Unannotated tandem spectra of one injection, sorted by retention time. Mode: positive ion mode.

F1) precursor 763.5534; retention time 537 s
(90.977,1)  (158.965,2)  (200.952,1)  (216.921,4)  (218.917,1)  (226.950,6)  (307.259,1)  (352.899,3)  (354.896,1)  (368.884,1)  (420.881,1)  (720.446,1)  (730.496,2)  (730.986,3)  (739.468,1)  (739.794,3)  (740.130,1)  (759.992,1)  (763.555,100)

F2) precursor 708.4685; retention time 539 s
(158.962,7)  (200.951,14)  (226.954,11)  (242.941,5)  (336.924,8)  (368.884,5)  (437.193,5)  (708.472,100)

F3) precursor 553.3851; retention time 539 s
(90.977,1)  (158.963,2)  (184.888,4)  (216.920,3)  (226.949,2)  (283.266,1)  (550.630,16)  (551.324,2)  (551.395,1)  (551.632,4)  (553.386,100)

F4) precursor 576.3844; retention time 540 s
(174.954,5)  (184.888,7)  (346.797,6)  (474.785,4)  (574.369,42)  (574.432,4)  (574.863,18)  (576.384,100)

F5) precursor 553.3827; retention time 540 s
(90.975,1)  (216.922,1)  (226.949,1)  (550.633,4)  (551.636,2)  (553.382,100)

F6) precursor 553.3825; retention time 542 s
(550.633,2)  (551.631,1)  (553.382,100)

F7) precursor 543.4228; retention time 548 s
(64.979,1)  (158.963,2)  (184.892,1)  (185.889,1)  (200.952,11)  (216.921,2)  (226.876,1)  (226.957,1)  (252.880,1)  (256.267,1)  (294.864,1)  (311.296,1)  (320.860,2)  (336.929,1)  (540.538,1)  (543.423,100)

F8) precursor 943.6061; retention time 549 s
(158.965,6)  (200.951,7)  (216.921,2)  (218.919,2)  (226.950,8)  (307.263,1)  (336.926,4)  (352.904,1)  (362.924,2)  (378.917,2)  (504.859,2)  (572.843,1)  (794.478,6)  (794.971,2)  (877.569,2)  (878.061,2)  (878.568,2)  (943.606,100)

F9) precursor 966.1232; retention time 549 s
(90.977,9)  (140.069,6)  (158.963,20)  (200.950,20)  (216.924,14)  (226.952,38)  (336.927,6)  (352.918,17)  (362.928,6)  (420.882,12)  (488.880,9)  (556.874,9)  (624.860,9)  (899.576,48)  (900.080,48)  (900.578,16)  (966.120,100)

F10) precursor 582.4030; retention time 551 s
(158.966,1)  (184.889,2)  (200.953,1)  (226.953,1)  (242.850,1)  (252.879,1)  (320.859,1)  (582.402,100)

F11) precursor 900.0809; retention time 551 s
(90.977,5)  (158.963,7)  (200.952,3)  (216.935,3)  (226.952,24)  (307.267,3)  (352.911,8)  (362.925,3)  (420.899,9)  (462.880,3)  (488.885,6)  (556.871,4)  (624.873,3)  (692.861,4)  (750.456,5)  (750.954,12)  (751.463,4)  (833.542,11)  (834.035,3)  (900.082,100)

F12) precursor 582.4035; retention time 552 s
(581.383,1)  (582.403,100)

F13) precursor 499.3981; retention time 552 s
(90.977,25)  (158.964,33)  (184.888,10)  (226.951,21)  (252.873,5)  (497.309,5)  (499.396,100)

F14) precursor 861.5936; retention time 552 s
(90.978,2)  (158.964,3)  (200.952,3)  (216.923,2)  (226.952,8)  (320.863,2)  (388.848,2)  (456.835,2)  (524.828,2)  (556.859,1)  (790.024,2)  (824.021,1)  (833.545,3)  (834.044,2)  (861.590,100)

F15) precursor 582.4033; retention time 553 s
(582.403,100)

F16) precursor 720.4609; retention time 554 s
(64.978,2)  (140.070,2)  (158.963,5)  (174.952,8)  (200.951,4)  (216.919,4)  (226.951,8)  (228.201,2)  (252.873,3)  (310.839,3)  (310.928,9)  (320.860,3)  (378.914,6)  (389.852,2)  (446.901,3)  (488.882,2)  (686.950,2)  (700.452,2)  (704.108,2)  (718.787,14)  (720.465,100)

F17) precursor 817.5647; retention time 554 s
(158.965,1)  (200.952,1)  (216.923,2)  (226.953,2)  (786.502,1)  (789.522,1)  (815.542,1)  (817.566,100)

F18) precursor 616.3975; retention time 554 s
(125.993,3)  (140.068,2)  (158.962,3)  (200.953,3)  (216.922,6)  (226.953,3)  (326.904,2)  (329.956,3)  (413.975,2)  (415.975,2)  (455.987,2)  (457.983,4)  (475.996,5)  (477.983,4)  (540.003,7)  (558.024,3)  (582.402,100)  (582.904,54)  (583.408,23)  (583.915,5)  (584.405,3)  (613.316,3)

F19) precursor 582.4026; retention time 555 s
(581.397,2)  (581.897,1)  (582.402,100)

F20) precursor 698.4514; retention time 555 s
(80.948,1)  (158.964,4)  (174.952,1)  (190.926,2)  (200.951,2)  (216.921,1)  (218.917,1)  (226.951,17)  (227.201,3)  (294.862,1)  (310.835,1)  (362.922,1)  (430.847,2)  (698.451,100)

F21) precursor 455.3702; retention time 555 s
(184.889,16)  (185.888,5)  (252.878,7)  (455.371,100)

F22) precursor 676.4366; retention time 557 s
(64.979,1)  (90.975,1)  (158.963,1)  (174.952,1)  (200.951,15)  (202.952,1)  (216.923,1)  (226.950,2)  (227.202,3)  (336.926,6)  (404.913,2)  (639.908,1)  (642.937,1)  (656.754,1)  (674.757,5)  (676.437,100)

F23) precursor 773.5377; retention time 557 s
(90.979,1)  (158.962,1)  (174.951,1)  (200.950,2)  (218.922,1)  (226.879,1)  (226.954,7)  (294.938,1)  (310.928,1)  (336.929,1)  (362.924,2)  (368.882,1)  (676.943,1)  (704.447,1)  (742.479,1)  (773.538,100)

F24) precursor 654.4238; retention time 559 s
(158.964,1)  (174.954,1)  (200.950,1)  (226.950,1)  (227.199,2)  (654.424,100)

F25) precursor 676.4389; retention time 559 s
(158.963,9)  (200.952,100)  (216.923,8)  (226.948,10)  (264.926,5)  (336.928,40)  (337.929,5)  (404.913,6)  (674.758,26)  (676.443,59)

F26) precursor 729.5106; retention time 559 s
(140.071,1)  (158.965,1)  (200.951,2)  (226.952,2)  (252.876,1)  (320.862,2)  (326.895,1)  (388.853,1)  (685.435,1)  (686.438,1)  (704.445,1)  (727.461,1)  (727.977,1)  (729.512,100)

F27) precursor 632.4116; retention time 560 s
(158.964,1)  (226.951,2)  (227.203,2)  (612.054,1)  (632.411,100)

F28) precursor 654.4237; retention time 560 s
(90.976,6)  (158.964,9)  (184.888,5)  (200.954,8)  (216.923,8)  (226.950,6)  (242.940,4)  (252.873,4)  (309.276,4)  (320.870,5)  (651.413,4)  (654.425,100)

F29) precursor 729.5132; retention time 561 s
(140.067,6)  (158.963,10)  (184.888,9)  (200.949,20)  (218.919,7)  (226.952,24)  (252.872,6)  (264.932,6)  (320.864,25)  (388.850,14)  (420.894,6)  (632.404,10)  (685.442,9)  (698.444,8)  (698.954,11)  (704.109,7)  (726.498,6)  (726.984,6)  (727.478,9)  (727.974,6)  (729.514,100)

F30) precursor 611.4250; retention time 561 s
(64.977,1)  (158.965,1)  (200.952,12)  (226.953,1)  (227.201,1)  (336.926,2)  (541.379,1)  (611.423,100)

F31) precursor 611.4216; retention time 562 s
(200.952,6)  (226.951,1)  (227.200,2)  (336.926,1)  (611.422,100)

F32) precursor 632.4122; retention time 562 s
(90.976,3)  (158.965,7)  (200.954,4)  (226.882,1)  (226.952,17)  (227.202,2)  (242.848,1)  (294.866,3)  (362.851,1)  (362.925,1)  (430.833,1)  (612.399,2)  (630.732,1)  (632.411,100)

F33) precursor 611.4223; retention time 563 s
(200.953,2)  (611.424,100)

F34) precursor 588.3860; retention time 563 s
(200.952,1)  (227.201,1)  (568.027,1)  (568.363,1)  (588.385,100)

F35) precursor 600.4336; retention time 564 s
(90.976,18)  (115.111,37)  (117.090,21)  (158.965,11)  (173.154,55)  (190.926,8)  (200.952,100)  (226.949,13)  (227.201,13)  (231.199,13)  (311.217,17)  (326.901,10)  (329.236,6)  (369.263,11)  (370.261,6)  (371.238,17)  (387.277,13)  (427.299,6)  (429.281,24)  (430.288,7)  (445.312,7)  (485.351,12)  (487.322,8)  (543.391,9)  (583.045,7)  (597.600,6)  (598.398,13)  (598.900,8)

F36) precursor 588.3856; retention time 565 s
(227.202,2)  (588.385,100)

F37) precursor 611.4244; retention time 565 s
(200.953,2)  (611.424,100)

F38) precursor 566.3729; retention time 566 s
(158.964,1)  (226.951,1)  (227.202,1)  (566.372,100)

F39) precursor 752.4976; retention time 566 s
(158.965,2)  (200.951,2)  (216.923,9)  (218.922,3)  (226.951,14)  (276.878,1)  (378.914,1)  (412.858,1)  (414.780,1)  (566.868,1)  (603.376,17)  (603.872,15)  (604.380,8)  (695.438,1)  (709.398,2)  (749.505,1)  (750.527,1)  (752.498,100)

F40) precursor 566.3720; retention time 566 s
(158.965,1)  (226.952,2)  (227.200,1)  (566.372,100)

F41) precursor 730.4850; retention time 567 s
(90.979,1)  (158.963,2)  (200.951,3)  (216.923,1)  (218.923,1)  (226.950,6)  (252.874,3)  (294.941,1)  (320.868,5)  (321.236,1)  (566.373,1)  (566.880,1)  (581.358,21)  (581.861,9)  (582.360,4)  (582.861,1)  (710.791,1)  (727.489,2)  (728.482,2)  (730.484,100)

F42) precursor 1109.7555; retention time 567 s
(158.964,3)  (226.952,9)  (227.202,1)  (227.954,1)  (336.930,1)  (362.928,2)  (430.903,1)  (514.807,1)  (566.871,1)  (634.875,1)  (1109.758,100)

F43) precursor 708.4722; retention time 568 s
(90.976,1)  (158.966,2)  (174.949,1)  (184.891,1)  (200.952,8)  (216.929,1)  (218.918,1)  (226.952,3)  (232.911,1)  (307.268,1)  (310.928,2)  (321.240,1)  (336.927,1)  (368.883,1)  (559.345,22)  (559.851,15)  (560.351,5)  (560.844,1)  (705.475,3)  (705.982,2)  (706.475,1)  (708.471,100)

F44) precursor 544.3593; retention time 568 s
(227.202,1)  (544.358,100)

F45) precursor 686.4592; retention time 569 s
(90.977,1)  (158.964,3)  (174.952,1)  (200.953,3)  (216.923,6)  (218.919,3)  (226.952,6)  (352.892,2)  (537.335,19)  (537.835,13)  (538.335,4)  (538.835,1)  (684.949,2)  (686.457,100)

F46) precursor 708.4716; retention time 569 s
(90.975,2)  (158.963,4)  (200.952,15)  (226.953,4)  (232.915,2)  (242.942,2)  (252.878,2)  (310.829,2)  (312.827,2)  (336.927,5)  (368.884,3)  (378.826,2)  (378.916,2)  (453.322,3)  (454.323,2)  (497.347,3)  (541.368,2)  (544.357,3)  (559.351,5)  (559.846,3)  (586.417,2)  (642.441,2)  (705.479,5)  (705.968,5)  (706.476,5)  (708.472,100)

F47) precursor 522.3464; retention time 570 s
(184.889,1)  (227.200,1)  (252.878,3)  (320.864,1)  (522.345,100)

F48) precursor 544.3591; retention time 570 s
(64.977,3)  (90.976,7)  (184.887,6)  (185.884,2)  (200.952,17)  (201.953,4)  (216.925,7)  (226.875,8)  (226.949,5)  (252.877,3)  (294.859,2)  (320.864,5)  (544.357,100)

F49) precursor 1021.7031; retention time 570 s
(1021.703,100)

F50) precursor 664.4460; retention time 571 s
(90.976,10)  (158.964,13)  (190.929,4)  (200.952,22)  (216.922,3)  (226.951,19)  (252.874,5)  (311.295,5)  (320.864,3)  (326.896,7)  (336.931,4)  (495.261,4)  (515.320,14)  (515.822,11)  (516.317,4)  (551.351,4)  (662.459,13)  (664.444,100)

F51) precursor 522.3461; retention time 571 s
(90.975,4)  (158.964,5)  (184.889,19)  (200.952,5)  (216.925,2)  (226.955,2)  (252.878,8)  (320.859,5)  (519.333,2)  (522.345,100)

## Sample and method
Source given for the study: Marine Sediment
Instrument: impact
Study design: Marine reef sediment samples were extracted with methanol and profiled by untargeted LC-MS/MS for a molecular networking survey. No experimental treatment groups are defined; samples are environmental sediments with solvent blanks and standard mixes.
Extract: 50% methanol
Method: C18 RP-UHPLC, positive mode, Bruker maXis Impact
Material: marine reef sediment
Project: SEED Sediment Samples Dec 2018
Repository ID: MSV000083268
